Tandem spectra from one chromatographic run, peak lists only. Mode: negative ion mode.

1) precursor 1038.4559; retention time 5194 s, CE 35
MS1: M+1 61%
410.253|9 442.086|8 468.548|10 486.125|6 487.521|5 520.375|16 538.331|100 539.281|62 584.743|6 602.562|7 614.151|5 657.347|6 677.643|13 712.534|9 719.680|9 734.352|5 736.238|15 737.445|5 747.524|5 753.804|15 780.482|62 781.392|43 796.283|24 797.446|23 816.691|5 853.668|6 873.215|16 900.767|13 910.353|5 987.833|8 993.186|6 995.465|64 1005.578|34 1007.725|9 1020.512|5 1021.664|19

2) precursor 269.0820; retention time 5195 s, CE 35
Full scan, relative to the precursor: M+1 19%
139.031|1 148.863|1 153.036|2 155.161|3 160.975|2 176.965|2 179.075|3 181.999|1 183.920|3 185.234|2 189.097|2 197.016|5 199.985|2 201.075|34 202.060|2 207.069|4 209.074|4 209.978|3 211.227|3 214.057|57 214.998|8 223.104|13 224.083|5 225.193|41 226.183|4 227.153|4 228.107|1 230.219|1 239.183|4 241.066|12 249.198|2 252.997|8 254.110|100 255.114|4 265.075|4 267.136|2

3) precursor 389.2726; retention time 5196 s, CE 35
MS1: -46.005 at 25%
329.401|1 343.274|2 345.032|1 353.188|1 371.327|100 372.424|15 373.351|12 374.334|2

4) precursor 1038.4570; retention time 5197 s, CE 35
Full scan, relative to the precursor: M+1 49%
412.421|17 436.120|12 504.225|20 520.330|50 521.249|10 522.539|12 538.150|82 539.248|28 540.116|83 553.671|10 589.459|10 702.398|11 720.770|9 735.269|26 736.280|33 737.649|29 738.365|19 746.597|10 752.495|9 754.513|38 780.641|64 781.453|20 782.241|100 796.304|18 797.407|34 798.318|33 807.277|14 815.357|15 876.336|11 886.233|9 906.057|45 955.182|22 971.455|27 995.371|42 996.594|36 1022.460|17

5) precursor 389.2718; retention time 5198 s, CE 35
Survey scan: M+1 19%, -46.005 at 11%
327.405|1 333.386|1 343.361|4 345.156|2 355.417|1 371.311|100 372.350|20 373.327|14

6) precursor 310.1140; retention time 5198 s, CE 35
108.994|1 127.997|100 181.002|3 183.034|4 222.940|2 225.238|1 227.146|1 237.118|1 238.736|2 246.973|1 249.180|1 251.285|2 265.231|4 266.176|4 267.124|2 281.296|3 292.269|7

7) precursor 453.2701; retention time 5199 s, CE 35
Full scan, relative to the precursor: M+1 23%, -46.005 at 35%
174.998|2 255.266|6 256.272|1 407.339|100 407.953|1 435.068|8

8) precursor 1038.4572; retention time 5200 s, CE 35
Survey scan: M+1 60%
307.375|11 443.294|7 486.199|8 488.192|9 502.269|21 504.042|30 506.430|11 520.468|15 521.200|14 522.447|9 538.480|29 539.345|22 540.239|34 686.442|9 700.464|9 736.542|25 737.399|10 754.101|9 762.245|17 763.822|9 779.390|28 780.671|54 781.495|100 782.481|55 797.382|39 798.394|41 820.618|8 970.661|12 976.479|15 978.019|9 994.614|15 995.336|10 996.481|32 1004.422|8 1021.482|14 1022.625|8

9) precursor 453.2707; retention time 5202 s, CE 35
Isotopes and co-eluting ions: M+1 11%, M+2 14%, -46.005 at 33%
174.987|2 255.247|6 271.299|1 407.375|100 409.349|2 435.179|7

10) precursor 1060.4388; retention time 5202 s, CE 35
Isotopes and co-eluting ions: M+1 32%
355.227|16 381.167|6 426.523|27 427.226|7 475.450|12 504.504|13 507.162|6 508.349|11 542.483|16 560.385|20 568.320|11 714.064|10 717.723|6 728.786|16 729.511|40 753.361|8 758.317|17 770.445|8 786.771|10 791.538|8 802.292|100 818.481|28 826.376|11 896.460|11 920.386|16 935.200|46 937.954|7 940.031|10 942.230|6 964.832|4 985.796|18 1013.892|10 1016.452|28 1022.552|19 1042.238|71 1042.871|10

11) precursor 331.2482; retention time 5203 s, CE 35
187.092|1 191.956|1 217.150|1 233.178|1 234.937|5 243.131|3 251.287|11 253.118|5 257.168|2 259.255|2 260.234|2 269.243|3 271.110|2 285.109|56 287.059|8 288.049|2 295.211|7 297.165|3 299.158|3 303.159|8 311.066|2 313.281|100 316.189|3

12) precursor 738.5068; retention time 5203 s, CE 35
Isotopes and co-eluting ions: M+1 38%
256.049|16 274.184|17 307.941|12 310.134|8 393.254|8 434.312|7 461.177|16 476.399|100 478.201|10 500.274|24 526.658|12 567.278|9 575.439|19 576.268|13 592.366|12 593.873|24 619.575|15 625.250|12 630.775|8 631.800|11 646.684|11 651.539|15 663.329|22 677.931|17 678.547|25 686.012|11 692.101|36 693.298|18 694.452|68 697.439|13 704.477|25 706.816|13 720.314|61 721.187|30 722.420|15 735.669|19

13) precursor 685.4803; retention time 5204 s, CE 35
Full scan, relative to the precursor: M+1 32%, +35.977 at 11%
251.124|1 255.284|44 279.258|100 366.083|1 379.361|1 405.730|2 423.356|8 425.381|3 428.995|2 443.953|1 447.002|3 505.347|1 509.607|1 531.429|2 536.979|1 554.851|2 556.451|2 557.312|2 567.041|2 571.598|2 597.583|1 612.925|1 617.237|1 625.436|3 639.047|8 639.674|3 641.436|6 649.032|1 653.284|2 661.954|2 666.064|2 667.452|9 668.537|9

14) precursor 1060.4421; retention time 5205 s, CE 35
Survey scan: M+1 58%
347.372|11 389.097|20 456.017|6 464.502|15 490.330|7 504.132|16 508.135|9 541.099|7 542.238|12 560.505|67 566.654|9 626.349|11 635.278|5 714.481|16 722.394|9 728.747|7 729.638|17 747.367|14 758.421|33 766.451|13 768.233|10 800.396|36 802.324|100 802.979|7 818.621|58 844.186|16 930.863|21 933.352|8 940.166|39 992.229|7 998.843|21 1016.436|55 1026.775|10 1029.451|40 1042.005|9 1042.663|24

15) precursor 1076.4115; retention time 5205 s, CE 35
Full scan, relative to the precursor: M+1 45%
413.221|10 467.285|37 524.287|10 542.304|16 612.225|9 662.717|44 722.784|19 726.762|25 752.164|17 759.923|66 769.612|14 772.470|12 774.461|47 782.981|27 805.415|35 817.925|75 824.388|20 842.335|34 844.659|47 882.064|57 924.433|23 929.481|25 935.632|13 936.587|12 980.404|31 986.973|10 998.848|11 1014.713|27 1018.963|47 1029.031|12 1029.959|23 1031.381|38 1042.736|24 1057.883|100 1058.721|20 1062.056|20

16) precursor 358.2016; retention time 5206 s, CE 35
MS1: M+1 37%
185.140|1 187.086|1 201.164|2 215.119|2 229.190|1 243.190|1 257.313|1 271.273|1 272.326|1 282.295|6 285.261|3 286.317|1 299.295|4 314.229|100 315.347|1 323.324|2 324.317|1 339.287|21 340.371|10 341.410|3 342.378|1

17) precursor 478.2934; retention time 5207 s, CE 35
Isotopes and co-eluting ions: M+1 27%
196.022|2 214.133|1 281.303|100

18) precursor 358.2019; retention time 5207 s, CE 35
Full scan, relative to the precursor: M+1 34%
171.110|1 185.096|1 187.111|2 201.229|2 215.249|2 243.236|1 257.216|1 271.207|2 282.263|6 297.233|2 299.278|3 314.225|100 315.389|1 324.195|1 329.312|1 339.266|25 340.332|9 341.361|3

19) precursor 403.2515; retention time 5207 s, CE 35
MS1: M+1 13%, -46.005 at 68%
144.915|2 148.807|2 165.202|1 195.078|2 205.958|3 215.070|2 221.025|2 251.258|1 274.223|2 274.965|2 288.293|3 292.271|1 299.278|1 302.817|3 306.297|1 317.213|1 319.153|4 325.336|4 327.362|4 331.146|3 333.355|2 339.281|41 345.267|3 357.138|51 359.243|23 361.289|2 367.422|3 369.099|3 371.175|15 375.238|2 381.181|2 385.266|100 386.351|4 387.344|32 388.262|3 389.035|1

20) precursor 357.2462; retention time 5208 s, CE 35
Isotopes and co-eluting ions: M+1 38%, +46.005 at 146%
171.145|2 173.196|2 185.108|2 187.064|2 199.121|2 201.168|3 203.193|1 215.190|5 217.224|1 229.231|4 231.113|1 241.269|3 243.238|6 245.273|1 255.298|1 257.254|4 259.235|3 269.206|3 271.255|5 283.280|1 285.234|9 295.296|2 297.305|5 299.350|6 301.271|2 311.037|2 313.195|11 314.162|1 315.352|5 321.288|2 323.288|10 329.341|4 339.269|100 341.235|10

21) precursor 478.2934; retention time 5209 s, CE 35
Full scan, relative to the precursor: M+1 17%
196.022|2 214.105|1 281.268|100 461.438|1

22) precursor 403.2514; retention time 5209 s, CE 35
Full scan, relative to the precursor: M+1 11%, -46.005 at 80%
134.921|1 148.848|4 152.987|6 163.066|1 205.138|1 229.084|1 234.820|4 235.895|3 258.182|2 285.733|4 291.337|4 304.202|2 314.939|1 317.209|2 319.343|3 329.282|4 332.313|3 339.400|30 340.829|1 343.272|3 349.355|2 357.130|55 357.910|2 359.304|30 367.418|3 370.098|3 371.382|14 373.223|1 374.364|3 375.451|2 383.442|2 385.298|100 386.242|9 387.418|32 388.411|2

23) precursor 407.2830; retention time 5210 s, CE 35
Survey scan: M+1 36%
329.385|1 343.392|3 389.367|100

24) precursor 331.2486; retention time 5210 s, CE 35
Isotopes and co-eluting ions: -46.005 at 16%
164.087|1 229.203|1 234.910|9 243.115|1 251.272|12 253.249|5 257.271|3 269.275|7 285.115|60 287.098|12 289.198|2 290.861|2 295.345|7 296.999|3 299.329|6 301.321|1 302.272|3 303.212|4 311.318|1 313.249|100 314.387|2 315.335|2

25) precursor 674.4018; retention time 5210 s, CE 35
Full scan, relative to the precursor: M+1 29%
207.202|1 215.166|100 239.135|1 271.138|1 276.177|1 279.318|66 345.354|2 357.208|2 398.975|1 402.260|1 446.285|2 474.246|2 476.393|27 482.469|5 489.300|1 496.505|2 512.319|1 519.044|2 522.387|1 526.264|2 530.682|2 541.942|1 569.646|4 589.563|2 590.380|3 606.274|2 610.554|2 624.384|1 627.882|7 629.597|5 630.543|6 638.166|3 639.895|2 656.270|7 657.283|1

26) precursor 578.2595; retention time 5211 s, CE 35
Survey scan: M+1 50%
175.111|18 284.970|10 295.729|21 321.042|13 326.265|8 338.273|21 342.370|13 347.372|23 392.481|10 414.148|15 444.335|20 457.996|12 465.134|11 466.242|29 470.345|17 475.538|9 487.484|8 488.287|9 495.771|17 497.865|34 505.662|15 512.348|10 518.409|21 531.593|24 532.338|52 533.442|32 534.442|66 535.593|17 536.414|9 537.329|13 542.448|10 545.991|10 550.238|11 559.232|63 560.326|100 561.310|25

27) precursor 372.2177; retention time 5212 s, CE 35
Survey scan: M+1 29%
296.306|28 313.301|5 328.258|100 345.264|1 353.285|3 354.293|4 355.335|1

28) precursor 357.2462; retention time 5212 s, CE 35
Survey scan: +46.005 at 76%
157.012|1 171.056|3 173.052|1 184.998|3 187.070|3 199.043|2 201.167|3 213.157|1 215.205|3 217.092|1 227.285|1 229.239|4 241.225|1 243.283|5 245.289|2 255.310|2 257.175|4 259.279|2 269.254|4 271.268|3 273.191|1 283.303|1 285.344|11 287.261|2 295.362|2 297.319|6 299.337|4 301.318|2 311.165|3 313.342|10 321.394|2 323.334|15 329.323|2 339.272|100 341.303|11

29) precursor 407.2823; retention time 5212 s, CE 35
343.230|3 389.326|100

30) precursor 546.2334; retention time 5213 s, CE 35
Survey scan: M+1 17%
175.120|19 179.203|5 262.922|6 264.188|8 269.301|10 270.063|21 281.347|5 310.941|7 316.238|7 338.680|11 339.355|17 355.169|18 356.391|11 361.036|14 366.162|30 371.707|10 373.384|7 398.397|6 401.259|5 403.186|6 417.087|6 418.021|5 429.417|9 446.200|5 478.336|100 481.784|9 482.875|7 502.476|9 503.400|11 510.269|6 513.667|16 516.362|7 518.397|11 522.836|22 527.239|6 528.492|73

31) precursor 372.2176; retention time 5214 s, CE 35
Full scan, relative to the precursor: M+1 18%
296.231|27 313.265|5 328.276|100 353.282|2 354.361|2 355.252|2

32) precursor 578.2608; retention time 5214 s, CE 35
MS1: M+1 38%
278.244|45 311.327|13 325.143|11 338.225|33 339.353|41 367.099|13 379.389|11 402.351|10 411.208|18 413.231|11 426.286|42 450.426|32 471.797|18 488.070|16 491.290|43 496.223|16 505.517|23 506.503|18 507.299|18 515.245|13 517.789|29 518.674|56 521.587|27 532.187|74 533.481|49 534.279|21 542.175|100 545.823|40 550.019|29 551.485|74 555.242|47 559.149|18 559.781|32 560.428|98 561.276|45 563.327|10

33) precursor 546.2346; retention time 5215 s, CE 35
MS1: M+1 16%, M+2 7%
173.102|13 174.951|28 176.127|6 229.232|4 339.158|46 344.992|11 355.196|31 356.254|9 364.450|19 368.979|22 372.459|15 388.833|13 395.432|46 396.255|3 399.153|7 404.357|7 410.143|13 412.363|8 416.817|17 429.456|7 430.685|4 442.367|8 456.904|28 466.555|24 477.797|16 478.552|100 484.324|7 500.285|45 501.986|21 502.699|10 510.459|5 514.129|8 517.709|20 527.312|18 528.283|47 530.220|7

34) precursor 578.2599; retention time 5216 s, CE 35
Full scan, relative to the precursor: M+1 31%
253.146|10 255.073|24 258.780|8 274.182|23 286.909|21 296.885|11 299.100|26 325.173|14 341.274|15 343.296|21 353.079|8 374.123|8 391.305|11 416.801|15 447.314|16 453.211|10 458.100|31 489.084|23 493.186|23 494.521|10 495.228|42 507.494|11 518.128|27 519.539|29 521.194|11 533.195|13 535.304|47 536.393|8 538.476|23 543.356|21 545.915|24 557.467|23 560.228|31 561.310|100 562.410|51 564.558|8

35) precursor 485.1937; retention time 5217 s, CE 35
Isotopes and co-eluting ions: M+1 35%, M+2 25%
159.142|6 175.036|100 189.072|9 269.246|6 280.232|17 299.144|5 311.329|17 313.218|31 329.294|11 339.213|28 343.416|8 353.426|6 355.300|64 357.176|17 369.251|13 371.033|9 373.281|9 381.470|8 386.386|9 398.463|13 399.204|44 417.196|40 422.290|13 428.388|7 429.361|14 438.470|6 439.322|15 441.454|8 452.873|5 454.540|26 455.409|17 466.483|7 467.481|35 469.383|43 470.390|14 471.375|7

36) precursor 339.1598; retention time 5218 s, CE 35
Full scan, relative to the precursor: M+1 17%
182.115|1 183.067|3 207.105|11 209.180|1 223.103|1 224.246|1 253.181|2 267.144|21 277.297|1 283.175|2 285.209|1 293.236|2 295.282|100 311.198|28 321.236|20 323.264|4

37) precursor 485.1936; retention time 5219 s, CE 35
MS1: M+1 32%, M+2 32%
175.013|99 209.083|12 269.298|8 273.220|28 280.099|10 283.355|5 285.226|5 299.236|6 311.247|9 313.143|36 325.387|7 326.974|5 331.186|7 337.302|13 339.353|79 343.141|7 355.285|100 357.262|10 369.339|17 371.203|8 381.343|21 385.256|4 388.673|4 398.966|71 416.794|39 417.474|26 428.409|8 429.245|8 441.411|13 448.993|5 452.250|4 454.480|19 466.367|16 467.450|9 469.333|28 470.269|13

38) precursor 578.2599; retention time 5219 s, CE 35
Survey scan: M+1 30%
269.072|9 285.358|36 287.100|7 289.251|11 292.068|13 293.330|7 322.695|10 325.096|10 339.177|7 346.230|9 354.372|16 355.239|10 390.247|22 409.755|8 425.170|7 463.116|20 466.368|37 467.897|7 477.472|24 487.190|15 501.574|21 517.322|33 519.292|56 520.569|15 521.834|6 523.770|37 533.540|24 534.272|7 535.259|53 547.465|17 551.112|13 556.284|16 557.445|39 561.304|100 562.526|37 564.351|26

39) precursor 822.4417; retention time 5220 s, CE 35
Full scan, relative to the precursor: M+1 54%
278.867|8 390.753|11 403.222|9 423.289|16 464.087|9 478.423|30 480.258|8 490.118|27 492.349|19 503.577|32 541.214|14 547.633|9 549.357|41 565.427|14 591.129|25 592.613|15 599.574|27 606.603|9 626.485|17 642.839|15 656.040|100 660.539|11 708.569|12 726.522|22 729.130|12 731.790|23 744.373|28 745.007|12 763.143|60 775.555|43 776.501|44 778.544|54 786.378|24 788.372|34 803.325|38 804.315|80

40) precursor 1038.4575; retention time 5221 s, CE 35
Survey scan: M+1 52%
357.329|7 383.399|6 447.411|4 452.152|3 460.388|8 466.058|3 468.261|6 478.116|4 486.380|15 504.262|25 520.141|11 538.162|82 564.353|3 580.339|5 581.776|6 615.233|4 691.912|5 700.577|6 702.396|7 718.500|6 736.498|31 746.416|13 751.578|3 752.515|7 762.160|20 780.343|100 796.348|59 884.100|8 914.744|8 976.190|6 979.002|7 983.389|4 994.605|42 1002.432|4 1004.463|6 1020.429|17

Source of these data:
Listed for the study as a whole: Petroselinum crispum, blank sample
Acquired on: LTQ-FT (Thermo Fisher Scientific)
This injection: treatment: cultivation shelf grown; cultivar: Paramount; tissue: root; organism: Petroselinum crispum
Project: LC-MS analysis of parsley
